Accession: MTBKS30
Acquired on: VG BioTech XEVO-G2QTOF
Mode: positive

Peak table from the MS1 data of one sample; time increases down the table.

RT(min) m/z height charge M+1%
5.05 190.957 1.4e2 - -
5.07 604.256 2.3e2 - -
5.07 765.122 2.0e2 - -
5.07 449.113 1.9e2 - -
5.07 169.122 1.8e2 - -
5.07 761.131 1.8e2 - -
5.07 193.124 1.2e2 - -
5.08 181.118 1.3e2 - -
5.10 191.144 4.0e2 - -
5.10 225.147 2.1e2 - -
5.10 139.112 2.0e2 - -
5.10 1249.328 1.5e2 - -
5.10 181.127 1.2e2 - -
5.10 130.048 1.2e2 - -
5.11 666.185 2.5e2 - -
5.11 549.210 1.4e2 - -
5.11 766.145 1.3e2 - -
5.13 514.213 1.4e2 - -
5.13 268.131 1.4e2 - -
5.14 595.185 4.4e2 - -
5.14 255.159 1.4e2 - -
5.15 169.979 2.4e2 - -
5.18 642.188 4.1e2 1 25
5.18 619.158 1.3e2 - -
5.20 439.280 3.2e2 - -
5.20 820.282 3.0e2 - -
5.20 492.161 2.5e2 - -
5.20 565.217 1.9e2 - -
5.20 512.198 1.5e2 - -
5.20 550.203 1.3e2 - -
5.20 590.151 1.2e2 - -
5.22 511.181 3.6e2 - -
5.22 481.177 3.0e2 - -
5.22 646.240 1.6e2 - -
5.23 723.337 3.0e2 - -
5.23 110.016 1.5e2 - -
5.23 171.153 1.4e2 - -
5.23 112.019 2.8e2 - -
5.23 451.214 1.6e2 - -
5.23 482.199 1.4e2 - -
